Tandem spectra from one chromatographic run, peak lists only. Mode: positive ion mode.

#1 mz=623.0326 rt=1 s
strong (>30%): 477.989 540.006 558.018 623.032
medium (5-30%): 331.955 393.969 413.978 415.972 455.985 475.993

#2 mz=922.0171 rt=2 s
strong (>30%): 922.014
medium (5-30%): 301.142
weak (<5%): 302.120 302.137 303.147 441.925 644.020 677.951 677.987 789.998

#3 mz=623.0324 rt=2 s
strong (>30%): 477.990 540.006 558.018 623.033
medium (5-30%): 331.952 393.970 413.976 415.973 455.986 475.994

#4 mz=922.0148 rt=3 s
strong (>30%): 922.017
medium (5-30%): 301.140
weak (<5%): 126.030 302.140 396.919 548.855 644.024 677.990 789.993

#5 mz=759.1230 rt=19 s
strong (>30%): 622.029
medium (5-30%): 121.065 136.063 138.090 167.058 225.043 299.057 355.069 359.019 623.033

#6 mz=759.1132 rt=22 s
strong (>30%): 121.066 622.031
medium (5-30%): 122.068 138.089 540.003 621.882 623.038
weak (<5%): 430.100 477.981 624.037

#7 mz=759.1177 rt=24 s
strong (>30%): 121.063 622.035
medium (5-30%): 138.088 299.057 540.014 621.922 623.037
weak (<5%): 239.088 355.078 539.979

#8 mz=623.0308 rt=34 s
strong (>30%): 477.988 540.005 558.015 623.030
medium (5-30%): 393.970 413.975 415.973 455.986 475.993 541.009

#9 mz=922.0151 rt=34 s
strong (>30%): 922.013
medium (5-30%): 301.141
weak (<5%): 203.054 246.059 302.127 343.153 644.014 677.972 789.944 789.997

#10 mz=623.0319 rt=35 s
strong (>30%): 477.988 540.005 558.017 623.032
medium (5-30%): 331.955 393.970 413.974 415.976 455.984 475.993

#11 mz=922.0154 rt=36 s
strong (>30%): 922.018
medium (5-30%): 301.136
weak (<5%): 543.955 622.031 677.972 682.912 789.969 791.035

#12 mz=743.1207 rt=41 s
strong (>30%): 622.027
medium (5-30%): 105.011 105.070 122.095 242.979 299.059 300.063 621.893 622.974 623.041

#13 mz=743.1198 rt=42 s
strong (>30%): 622.028
medium (5-30%): 105.034 105.071 122.084 122.101 299.063 359.031 478.002 622.995 623.033

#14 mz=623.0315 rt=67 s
strong (>30%): 477.989 540.005 558.019 623.031
medium (5-30%): 393.970 413.976 415.973 455.988 475.992 541.010

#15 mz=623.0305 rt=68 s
strong (>30%): 477.990 540.004 558.018 623.031
medium (5-30%): 331.953 393.969 413.976 415.972 455.986 475.994

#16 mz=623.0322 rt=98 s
strong (>30%): 477.989 540.005 558.018 623.032
medium (5-30%): 331.952 393.967 413.979 415.975 455.987 475.994

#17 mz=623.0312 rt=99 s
strong (>30%): 477.986 540.008 558.018 623.032
medium (5-30%): 331.952 393.968 413.975 415.972 455.988 475.995

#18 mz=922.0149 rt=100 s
strong (>30%): 922.012
medium (5-30%): 301.143
weak (<5%): 644.019 677.977 789.991

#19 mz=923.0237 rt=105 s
strong (>30%): 301.135 302.145 677.973 790.005
medium (5-30%): 644.016 677.883 732.924

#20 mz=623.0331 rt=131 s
strong (>30%): 477.988 540.006 558.015 623.032
medium (5-30%): 393.968 413.973 415.973 455.986 475.995 541.011

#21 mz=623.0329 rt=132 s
strong (>30%): 477.991 540.006 558.016 623.032
medium (5-30%): 393.968 413.978 415.974 455.987 475.992 541.007

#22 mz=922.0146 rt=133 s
strong (>30%): 922.017
medium (5-30%): 301.141
weak (<5%): 302.141 342.154 644.022 721.904 789.981

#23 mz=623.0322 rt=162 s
strong (>30%): 477.990 540.005 558.018 623.032
medium (5-30%): 393.970 413.972 415.971 455.985 475.993 541.004

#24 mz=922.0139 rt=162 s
strong (>30%): 922.013
medium (5-30%): 301.074 301.134
weak (<5%): 302.091 302.142 565.960 642.287 644.013 677.948 789.994

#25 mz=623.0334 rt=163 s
strong (>30%): 477.991 540.005 558.017 623.034
medium (5-30%): 331.953 393.970 413.978 415.975 455.986 475.996

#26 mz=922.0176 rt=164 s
strong (>30%): 922.014
medium (5-30%): 301.073 301.138
weak (<5%): 301.032 302.115 302.150 386.928 565.979 599.104 789.994

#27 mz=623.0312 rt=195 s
strong (>30%): 477.988 540.005 558.014 623.033
medium (5-30%): 331.953 393.969 413.978 415.975 455.988 475.993

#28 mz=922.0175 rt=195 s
strong (>30%): 922.016
medium (5-30%): 301.142
weak (<5%): 302.140 622.064 643.994 677.933 677.962 712.356 790.022 790.946

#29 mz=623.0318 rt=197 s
strong (>30%): 477.990 540.006 558.019 623.032
medium (5-30%): 331.953 393.970 413.976 415.969 455.984 475.994

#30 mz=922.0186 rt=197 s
strong (>30%): 922.019
medium (5-30%): 301.142
weak (<5%): 234.059 241.064 302.138 596.040 621.984 644.003 677.967 790.014

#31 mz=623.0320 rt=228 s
strong (>30%): 477.991 540.005 623.032
medium (5-30%): 393.966 413.976 415.975 455.990 475.989 541.011 558.018

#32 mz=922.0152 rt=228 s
strong (>30%): 922.018
medium (5-30%): 301.137
weak (<5%): 185.041 301.041 302.155 303.146 524.920 644.003 902.080

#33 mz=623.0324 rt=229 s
strong (>30%): 477.990 540.005 558.016 623.031
medium (5-30%): 393.970 413.975 415.971 455.988 475.996 541.010

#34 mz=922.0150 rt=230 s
strong (>30%): 922.019
medium (5-30%): 301.141
weak (<5%): 190.833 302.144 487.969 644.048

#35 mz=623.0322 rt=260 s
strong (>30%): 477.990 540.007 558.017 623.035
medium (5-30%): 331.956 393.972 413.975 415.970 455.989 475.995

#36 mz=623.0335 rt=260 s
strong (>30%): 477.988 540.007 558.017 623.033
medium (5-30%): 331.955 393.972 413.975 415.972 455.988 475.993

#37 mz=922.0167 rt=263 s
strong (>30%): 922.009
medium (5-30%): 301.144 462.260
weak (<5%): 302.134 321.123 565.472 602.882 624.509 677.961 789.982

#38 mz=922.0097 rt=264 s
strong (>30%): 922.011
medium (5-30%): 301.135
weak (<5%): 95.055 302.130 337.258 462.272 480.289 677.927 677.986 789.991

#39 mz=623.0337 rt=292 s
strong (>30%): 477.991 540.006 558.017 623.031
medium (5-30%): 331.953 393.970 415.975 455.989 475.996 541.007

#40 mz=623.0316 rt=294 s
strong (>30%): 477.988 540.005 558.017 623.034
medium (5-30%): 331.951 393.965 415.974 455.989 475.996 541.012

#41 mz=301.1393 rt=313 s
strong (>30%): 106.084 107.082 131.087 284.295
medium (5-30%): 171.111

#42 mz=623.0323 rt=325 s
strong (>30%): 477.988 540.005 558.019 623.032
medium (5-30%): 331.950 393.969 413.976 415.970 455.986 475.994

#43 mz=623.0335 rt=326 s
strong (>30%): 477.989 540.006 623.031
medium (5-30%): 331.952 393.969 413.978 415.971 455.988 475.993 558.017

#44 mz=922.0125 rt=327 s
strong (>30%): 922.021
medium (5-30%): 136.076 301.120 301.147
weak (<5%): 134.999 246.096 291.991 342.046 438.184

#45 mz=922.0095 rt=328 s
strong (>30%): 922.006
medium (5-30%): 301.131 302.142
weak (<5%): 132.993 303.150 345.869 789.997

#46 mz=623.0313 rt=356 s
strong (>30%): 477.989 540.007 558.019 623.030
medium (5-30%): 393.968 413.975 415.977 455.988 475.991 541.014

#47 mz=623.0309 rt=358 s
strong (>30%): 477.988 540.005 558.017 623.033
medium (5-30%): 331.950 393.967 413.977 415.965 455.986 475.998

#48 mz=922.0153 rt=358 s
strong (>30%): 301.136 922.010
medium (5-30%): 135.004 175.029 252.948 302.161 358.913 643.984 822.872

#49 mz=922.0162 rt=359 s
strong (>30%): 922.019
medium (5-30%): 135.005 301.135 354.142 366.155
weak (<5%): 293.228

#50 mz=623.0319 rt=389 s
strong (>30%): 477.989 540.007 558.014 623.035
medium (5-30%): 331.950 393.970 413.974 415.969 455.982 475.989

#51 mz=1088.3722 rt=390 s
strong (>30%): 467.348 644.011
medium (5-30%): 135.007 468.357 469.375 643.841 645.017
weak (<5%): 270.970 467.240 566.773

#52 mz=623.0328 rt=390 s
strong (>30%): 477.988 540.006 623.032
medium (5-30%): 331.953 393.969 415.973 455.991 475.991 541.014 558.019

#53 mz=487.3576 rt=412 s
strong (>30%): 487.364
medium (5-30%): 133.095
weak (<5%): 216.937 340.280

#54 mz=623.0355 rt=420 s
strong (>30%): 477.989 540.007 558.019 623.032
medium (5-30%): 331.952 393.971 413.973 455.993 475.989 541.006

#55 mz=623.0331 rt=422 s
strong (>30%): 477.988 540.005 558.020 623.035
medium (5-30%): 331.953 393.971 413.978 415.966 455.984 475.988

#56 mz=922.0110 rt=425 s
strong (>30%): 922.009
medium (5-30%): 146.980 158.961 226.954 244.965 301.137 337.278 728.517
weak (<5%): 134.999 225.066

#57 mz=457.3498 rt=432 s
strong (>30%): 457.347
medium (5-30%): 135.007 261.139
weak (<5%): 176.033 213.095

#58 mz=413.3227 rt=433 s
strong (>30%): 413.324
medium (5-30%): 149.097 189.125 203.141 325.198 339.213

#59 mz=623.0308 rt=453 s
strong (>30%): 477.993 540.004 558.011 623.030
medium (5-30%): 331.952 393.965 413.976 455.978 475.988 541.015

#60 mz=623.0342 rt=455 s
strong (>30%): 540.004 558.013 623.031
medium (5-30%): 331.951 393.970 415.968 455.982 475.995 477.983 541.004

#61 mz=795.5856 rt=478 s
strong (>30%): 184.072 538.519
medium (5-30%): 146.984 184.028 539.494 613.522 724.507 782.544 782.579 783.555

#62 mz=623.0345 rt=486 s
strong (>30%): 477.986 540.001 558.012 623.032
medium (5-30%): 125.993 331.957 393.963 415.975 455.982 475.969

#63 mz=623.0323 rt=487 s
strong (>30%): 475.989 477.992 540.008 558.014 623.027
medium (5-30%): 393.970 413.979 415.969 455.979 541.005

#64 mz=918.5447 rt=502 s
strong (>30%): 146.982 599.495 723.489 782.566 783.579
medium (5-30%): 577.522 578.519 600.494 724.505 784.575

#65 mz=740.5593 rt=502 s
strong (>30%): 184.075 740.567
medium (5-30%): 185.076 200.950 226.953 336.926 578.487 578.515 738.483 738.549

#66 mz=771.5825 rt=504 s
strong (>30%): 184.073
medium (5-30%): 146.981 226.949 723.494 760.591
weak (<5%): 577.526 756.532 760.532 761.577 768.576

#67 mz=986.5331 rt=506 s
strong (>30%): 782.564 783.523 783.580
medium (5-30%): 146.982 200.953 599.508 600.484 723.493 724.468 725.495

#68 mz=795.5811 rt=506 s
strong (>30%): 146.984 184.075
medium (5-30%): 226.952 538.505 599.497 723.498 724.505 751.533 782.524 782.578

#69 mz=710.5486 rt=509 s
strong (>30%): 710.550
medium (5-30%): 135.005 164.925 174.951 184.072 200.944 232.911 270.982 538.496 548.482

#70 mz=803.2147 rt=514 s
strong (>30%): 184.073
medium (5-30%): 146.982 158.962 185.071 200.951 336.927 623.497 749.505 782.517 782.584

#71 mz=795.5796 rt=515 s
strong (>30%): 146.983 184.074
medium (5-30%): 184.047 226.953 577.525 599.491 723.502 724.493 782.546 783.576

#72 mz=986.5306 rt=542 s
strong (>30%): 226.951 782.570
medium (5-30%): 135.006 146.984 158.964 294.937 599.498 723.493 783.509 783.571

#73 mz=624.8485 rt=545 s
strong (>30%): 622.027
medium (5-30%): 216.920 226.954 393.959 455.995 475.996 540.005 558.019 621.894 623.033

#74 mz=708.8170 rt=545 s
strong (>30%): 200.951
medium (5-30%): 158.963 174.956 216.919 226.954 244.980 300.903 310.925 378.827 438.876

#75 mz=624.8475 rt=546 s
strong (>30%): 622.030
medium (5-30%): 158.961 216.926 226.950 393.966 415.968 477.994 540.011 558.024 623.022

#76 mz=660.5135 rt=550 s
strong (>30%): 592.525 593.531
medium (5-30%): 158.968 184.890 200.956 226.947 252.868 270.980 593.456 594.528

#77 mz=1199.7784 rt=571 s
strong (>30%): 1199.782
medium (5-30%): 226.954 1197.751
weak (<5%): 216.873 270.966 420.874 584.825 659.856 726.794 928.731

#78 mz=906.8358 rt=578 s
strong (>30%): 226.951 362.927
medium (5-30%): 158.966 200.953 216.923 218.931 294.940 430.914 566.880 782.559

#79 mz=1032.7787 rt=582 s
strong (>30%): 226.950
medium (5-30%): 216.925 227.958 243.940 352.891 420.864 422.885 430.923 488.862 556.843

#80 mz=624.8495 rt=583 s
strong (>30%): 216.922 226.949 622.031
medium (5-30%): 158.965 200.956 218.920 393.979 455.966 540.007 623.027

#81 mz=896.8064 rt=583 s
strong (>30%): 216.926 226.951 420.886
medium (5-30%): 200.953 218.920 352.888 362.920 420.849 422.883 430.900

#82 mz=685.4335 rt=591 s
strong (>30%): 685.434

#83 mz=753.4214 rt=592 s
strong (>30%): 685.431 686.439
medium (5-30%): 216.921 226.948 687.440
weak (<5%): 216.891 495.218 495.251 607.383 686.313

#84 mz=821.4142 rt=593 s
strong (>30%): 226.953 685.441 686.436
medium (5-30%): 146.977 158.961 200.947 216.923 218.924 686.349 687.449

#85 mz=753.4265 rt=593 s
strong (>30%): 226.955 685.441 686.445
medium (5-30%): 158.968 216.923 218.921 270.979 607.398 686.378 687.440

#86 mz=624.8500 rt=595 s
strong (>30%): 216.919 226.953 622.030
medium (5-30%): 158.964 200.952 218.918 352.896 477.992 540.003 623.025

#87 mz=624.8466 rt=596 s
strong (>30%): 158.962 216.923 218.918 226.955 540.000 622.031
medium (5-30%): 200.950 540.998 621.914 623.035

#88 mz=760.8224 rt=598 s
strong (>30%): 184.075 216.922 226.948
medium (5-30%): 125.001 158.969 200.949 218.920 352.904 362.930 420.885

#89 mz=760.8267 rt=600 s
strong (>30%): 184.072 216.922 226.952
medium (5-30%): 158.967 185.076 218.920 284.910 294.942 352.892 420.885

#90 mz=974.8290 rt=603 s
strong (>30%): 226.951 362.924 430.916
medium (5-30%): 158.965 200.946 216.929 226.903 294.934 362.888 566.883

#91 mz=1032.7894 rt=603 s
strong (>30%): 226.950
medium (5-30%): 158.967 200.959 216.924 352.904 362.932 420.884 430.914 488.869 556.847

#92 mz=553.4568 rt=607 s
strong (>30%): 296.329 297.331 553.454
medium (5-30%): 216.923 226.946 300.320 534.598 535.600 550.630 551.628

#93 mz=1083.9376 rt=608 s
strong (>30%): 553.455 554.460
medium (5-30%): 226.947 336.925 472.894 474.931 555.462
weak (<5%): 404.909 406.950 608.875

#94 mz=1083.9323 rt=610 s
strong (>30%): 553.457 554.454
medium (5-30%): 226.954 270.977 294.938 421.241 430.901 553.352 608.852 810.618

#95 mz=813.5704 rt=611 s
strong (>30%): 200.952 226.954 270.978 534.260 535.271 813.562
medium (5-30%): 146.982 216.925 536.204 536.271

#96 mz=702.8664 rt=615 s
strong (>30%): 226.951
medium (5-30%): 158.964 227.951 294.943 362.924
weak (<5%): 216.930 226.863 228.958 430.890

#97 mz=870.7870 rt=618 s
strong (>30%): 158.966 226.951
medium (5-30%): 135.003 200.947 216.924 270.979 294.938 362.922 430.911 462.875

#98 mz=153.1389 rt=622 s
strong (>30%): 153.139
medium (5-30%): 96.081

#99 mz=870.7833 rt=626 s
strong (>30%): 226.949 362.930
medium (5-30%): 158.965 200.953 216.925 270.976 326.899 336.927 404.912 430.918

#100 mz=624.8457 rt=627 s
strong (>30%): 158.965 216.922 226.949 622.026
medium (5-30%): 148.936 218.919 477.998 539.977 540.007 623.026

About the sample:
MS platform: maXis
This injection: method: positive mode LC-MS/MS, maXis; run type: blank
Dataset: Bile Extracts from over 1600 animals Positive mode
